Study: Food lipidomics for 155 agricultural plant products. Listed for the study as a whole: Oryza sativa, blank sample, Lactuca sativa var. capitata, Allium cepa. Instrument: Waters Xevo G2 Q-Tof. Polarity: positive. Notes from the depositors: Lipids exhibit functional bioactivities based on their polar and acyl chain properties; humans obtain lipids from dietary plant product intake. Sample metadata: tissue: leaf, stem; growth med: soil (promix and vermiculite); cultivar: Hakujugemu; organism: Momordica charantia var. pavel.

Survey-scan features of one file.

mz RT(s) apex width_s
714.501 410 8.5e2 14
580.468 410 5.6e2 4
151.125 410 5.0e2 10
712.488 410 1.4e3 8
1462.981 410 1.3e3 4
580.457 410 1.3e3 2
1053.831 410 1.1e3 4
740.715 410 7.7e2 5
731.699 410 5.7e2 2
171.147 410 5.7e2 4
858.510 410 5.5e2 2
155.123 410 5.0e2 2
156.139 410 3.8e2 5
1446.945 410 3.6e2 6
700.656 410 1.5e3 4
888.749 410 1.4e3 3
128.108 410 8.4e2 4
884.731 410 6.0e2 2
427.380 410 5.9e2 14
593.480 410 3.9e2 3
872.721 410 3.8e2 2
698.656 410 3.6e2 3
665.617 411 7.0e2 4
908.531 411 5.8e2 2
706.635 411 4.3e2 1
338.341 411 3.9e2 6
1466.002 411 1.5e3 1
758.565 411 1.1e3 5
710.482 411 8.0e2 4
855.517 411 8.0e2 4
712.503 411 7.2e2 2
666.633 411 6.3e2 2
808.769 411 5.1e2 2
573.478 411 3.4e2 3
740.678 411 8.4e2 3
780.551 411 8.4e2 6
784.586 411 8.0e2 4
855.526 411 8.0e2 2
1463.988 411 7.8e2 3
856.518 411 7.5e2 5
741.687 411 6.8e2 2
1439.013 411 6.6e2 3
892.694 411 6.5e2 3
864.695 411 6.0e2 5
757.565 412 1.1e3 2
857.522 412 1.0e3 5
553.417 412 6.9e2 2
503.480 412 5.8e2 1
912.764 412 5.6e2 3
1448.961 412 5.3e2 6
784.567 412 9.2e2 7
742.706 412 7.9e2 2
759.565 412 5.2e2 2
732.686 412 5.0e2 2
279.161 412 5.0e2 5
409.376 412 4.9e2 3
1468.004 412 3.8e2 3
908.256 412 1.4e3 2
111.093 412 9.5e2 9
171.151 412 7.9e2 2
701.664 412 7.7e2 4
155.121 412 5.1e2 1
910.752 412 4.1e2 5
1441.985 412 3.8e2 2
906.255 412 1.5e3 4
169.134 412 1.5e3 36
710.701 412 1.0e3 4
909.244 412 8.1e2 2
766.660 412 6.1e2 2
911.769 412 5.0e2 1
766.624 412 4.1e2 3
552.533 412 3.7e2 2
536.432 413 8.8e2 3
812.681 413 7.7e2 1
689.490 413 7.5e2 6
631.596 413 6.3e2 4
593.470 413 5.0e2 8
1445.942 413 4.3e2 2
759.578 413 4.2e2 3
1461.940 413 3.4e2 4
908.267 413 7.9e2 3
691.513 413 5.6e2 3
671.463 413 4.2e2 5
785.587 413 3.7e2 4
757.554 413 1.2e3 5
392.286 413 6.6e2 4
1470.940 413 3.4e2 5
910.767 413 3.3e2 2
887.768 413 9.6e2 2
1439.995 413 6.7e2 2
649.634 413 6.6e2 3
690.661 413 3.9e2 1
915.699 414 1.5e3 4
884.653 414 5.7e2 1
710.710 414 5.5e2 2
1447.960 414 4.8e2 2
167.035 414 3.3e2 1
978.766 414 5.9e2 4
907.505 414 5.8e2 2
917.707 414 4.6e2 3
580.475 414 3.8e2 2
279.156 414 3.5e2 5
781.553 414 3.5e2 3
690.505 414 1.4e3 12
780.566 414 8.0e2 3
714.499 414 7.6e2 2
901.024 414 4.3e2 1
573.487 414 4.2e2 4
970.548 414 3.5e2 3
910.249 414 3.3e2 4
905.770 415 5.9e2 2
595.510 415 4.9e2 2
978.785 415 4.1e2 2
1439.961 415 4.0e2 3
906.789 415 1.4e3 5
907.257 415 1.1e3 3
867.628 415 7.1e2 4
902.030 415 4.4e2 4
695.456 415 3.5e2 3
752.709 415 8.1e2 3
867.643 415 7.4e2 3
693.447 415 6.0e2 4
784.603 415 4.0e2 3
916.707 415 1.3e3 5
980.818 415 6.2e2 5
553.450 415 5.4e2 3
865.745 415 5.2e2 3
713.510 415 3.8e2 3
923.685 416 1.0e3 2
1447.992 416 6.9e2 2
1460.944 416 4.3e2 5
575.497 416 4.1e2 2
972.523 416 3.7e2 3
580.455 416 3.4e2 2
850.698 416 3.3e2 2
190.961 416 8.8e2 4
1466.010 416 8.5e2 3
767.650 416 4.8e2 2
142.124 416 4.5e2 5
785.562 416 7.2e2 1
125.108 416 5.5e2 2
831.692 416 4.8e2 3
486.763 416 4.5e2 3
934.783 416 4.2e2 4
671.468 416 4.2e2 5
710.473 417 1.0e3 7
812.669 417 1.0e3 2
207.158 417 3.5e2 5
1464.968 417 1.3e3 3
831.722 417 6.2e2 4
903.028 417 4.7e2 3
716.516 417 4.6e2 9
1463.004 417 3.4e2 3
1463.984 417 8.3e2 2
595.488 417 6.8e2 4
142.121 417 4.3e2 1
857.524 417 3.5e2 2
909.528 417 3.4e2 4
760.595 417 3.4e2 7
901.528 418 8.7e2 3
893.533 418 1.4e3 4
552.431 418 9.1e2 3
338.338 418 6.7e2 2
907.527 418 5.5e2 3
158.154 418 4.3e2 6
149.024 418 9.5e2 10
689.494 418 8.0e2 1
581.581 418 5.7e2 2
748.604 418 5.2e2 2
649.597 418 4.6e2 3
760.576 418 3.5e2 2
757.556 418 8.9e2 2
188.954 418 5.1e2 3
812.654 418 4.9e2 2
695.449 418 4.5e2 2
920.808 418 3.6e2 2
301.217 418 3.6e2 2
894.535 419 9.6e2 2
758.578 419 6.9e2 4
1080.869 419 5.4e2 2
691.509 419 5.1e2 3
155.112 419 3.5e2 2
784.586 419 6.0e2 2
713.499 419 4.7e2 3
581.468 419 4.2e2 2
718.544 419 3.8e2 1
170.130 419 1.4e3 16
129.104 419 5.8e2 4
554.443 419 4.6e2 3
190.957 419 1.0e3 10
139.121 419 8.2e2 2
171.143 419 6.4e2 2
904.754 419 3.6e2 2
581.588 419 3.3e2 2
712.477 420 1.1e3 2
1078.849 420 1.0e3 4
896.703 420 6.4e2 2
711.474 420 5.0e2 5
887.737 420 4.0e2 2
715.507 420 3.5e2 1
918.736 420 1.1e3 5
581.456 420 6.8e2 3
710.495 420 6.6e2 2
552.424 420 5.9e2 3
847.320 420 5.2e2 2
874.592 420 4.6e2 2
450.361 420 3.6e2 4
142.126 420 3.4e2 2
690.502 420 9.5e2 2
885.712 420 8.5e2 3
520.516 420 5.3e2 4
693.437 420 4.4e2 2
849.318 420 4.2e2 2
409.378 420 3.9e2 3
848.289 420 1.1e3 4
580.465 420 9.4e2 3
757.559 420 8.4e2 4
114.092 420 7.6e2 11
865.617 420 5.6e2 2
1438.984 420 5.2e2 2
427.375 420 5.0e2 6
828.633 420 4.2e2 2
759.563 420 3.8e2 1
878.723 421 9.3e2 3
778.546 421 8.5e2 2
139.126 421 5.4e2 3
1440.966 421 5.2e2 2
879.698 421 3.4e2 3
595.481 421 1.3e3 3
847.273 421 1.0e3 2
766.634 421 1.0e3 2
784.575 421 7.6e2 3
551.421 421 6.9e2 4
714.504 421 6.3e2 2
1469.953 421 3.4e2 2
519.511 421 1.3e3 3
846.296 421 1.3e3 2
1467.002 421 5.9e2 2
1465.032 421 5.3e2 2
114.090 421 5.0e2 2
892.549 421 4.6e2 2
904.722 421 4.2e2 2
520.524 421 4.2e2 3
849.288 422 6.2e2 2
992.761 422 5.7e2 2
870.605 422 3.8e2 1
768.708 422 1.0e3 2
553.445 422 7.3e2 2
917.742 422 6.6e2 5
895.549 422 5.3e2 2
849.266 422 5.3e2 2
878.683 422 5.0e2 2
831.724 422 4.1e2 5
171.138 422 3.4e2 2
884.709 422 1.5e3 4
722.676 422 1.3e3 2
519.520 422 7.7e2 3
778.530 422 6.8e2 2
1414.988 422 4.8e2 9
880.728 422 4.4e2 3
810.753 422 3.6e2 1
149.931 422 1.0e3 83
301.212 422 5.3e2 3
125.107 422 5.2e2 9
758.566 423 9.3e2 9
690.511 423 8.0e2 4
689.495 423 7.5e2 3
900.770 423 6.2e2 6
151.124 423 5.3e2 5
888.731 423 3.8e2 2
551.422 423 7.2e2 2
199.171 423 5.0e2 5
581.465 423 7.5e2 4
1468.029 423 5.8e2 5
901.767 423 5.8e2 3
392.283 423 5.5e2 5
885.703 423 5.2e2 2
693.441 423 4.8e2 2
129.104 423 4.5e2 2
838.690 423 1.1e3 4
190.959 423 9.9e2 8
906.736 423 7.3e2 1
1415.959 423 5.6e2 2
207.158 423 3.3e2 3
893.535 424 1.5e3 3
915.706 424 1.1e3 6
723.675 424 8.3e2 4
149.025 424 8.1e2 17
884.724 424 7.4e2 3
553.437 424 5.9e2 6
894.528 424 1.0e3 4
888.716 424 7.4e2 2
792.617 424 4.1e2 3
156.140 424 7.1e2 3
338.341 424 5.4e2 7
1445.936 424 4.0e2 3
909.534 424 3.9e2 5
785.593 424 3.9e2 7
301.218 424 3.8e2 2
1467.002 425 1.3e3 4
712.495 425 9.8e2 10
905.712 425 6.8e2 2
907.752 425 6.0e2 3
1469.009 425 5.6e2 2
1440.986 425 5.5e2 3
1462.965 425 5.5e2 7
867.717 425 3.9e2 3
1415.993 425 3.8e2 5
782.576 425 3.3e2 5
912.765 425 1.2e3 5
916.715 425 8.6e2 3
914.787 425 5.4e2 3
884.682 425 5.2e2 2
151.119 425 3.4e2 4
893.539 425 1.4e3 20
155.119 425 9.2e2 5
903.535 425 8.1e2 2
724.720 425 8.0e2 5
747.607 425 6.2e2 4
171.152 425 5.6e2 2
1465.016 425 4.5e2 3
1415.933 425 4.1e2 3
691.514 425 3.9e2 3
142.127 425 3.8e2 18
137.108 425 3.8e2 6
716.502 426 9.5e2 1
149.933 426 9.5e2 10
689.500 426 8.4e2 4
870.606 426 6.9e2 4
941.654 426 6.8e2 4
580.452 426 6.0e2 2
170.125 426 5.8e2 2
596.493 426 4.3e2 10
992.798 426 4.1e2 5
597.478 426 3.3e2 3
982.861 426 4.6e2 2
207.158 426 4.5e2 3
872.682 426 4.3e2 4
892.539 426 4.2e2 17
930.746 426 3.6e2 5
563.543 426 3.4e2 4
714.506 427 1.1e3 9
1468.000 427 7.5e2 10
913.769 427 6.8e2 6
155.113 427 5.9e2 3
183.149 427 8.8e2 15
813.561 427 7.3e2 3
787.471 427 5.4e2 2
928.736 428 1.2e3 4
856.712 428 1.2e3 4
902.547 428 1.0e3 7
882.703 428 8.7e2 6
170.133 428 7.8e2 4
188.958 428 7.7e2 12
902.499 428 5.7e2 5
237.111 428 3.5e2 5
882.688 429 1.0e3 3
546.532 429 6.9e2 4
778.540 429 6.3e2 4
125.103 429 5.6e2 8
712.510 429 5.0e2 11
1466.024 429 3.8e2 4
545.529 429 1.1e3 7
789.464 429 9.0e2 4
769.654 429 6.5e2 5
768.661 430 1.6e3 6
917.717 430 9.9e2 9
537.435 430 4.3e2 5
860.534 430 3.8e2 5
170.129 431 1.6e3 11
947.735 431 8.8e2 6
171.144 431 6.8e2 6
750.622 431 5.2e2 7
992.804 431 4.8e2 7
980.786 431 4.8e2 11
874.735 431 4.2e2 8
780.539 431 3.9e2 6
156.136 431 3.8e2 8
946.783 433 1.6e3 5
1021.822 433 1.2e3 8
964.759 433 1.2e3 7
943.739 433 1.1e3 6
981.594 433 7.7e2 5
1467.023 433 7.5e2 9
948.774 433 6.5e2 8
873.688 433 6.1e2 8
902.028 433 4.7e2 5
963.753 433 3.7e2 8
874.717 434 6.4e2 11
785.571 434 6.3e2 6
873.612 434 5.4e2 7
759.572 434 3.7e2 10
573.483 434 3.4e2 10
698.662 435 1.1e3 3
748.679 435 6.1e2 6
901.538 435 5.3e2 6
898.733 436 3.6e2 8
880.732 436 9.4e2 3
921.744 436 5.6e2 8
139.126 436 3.3e2 12
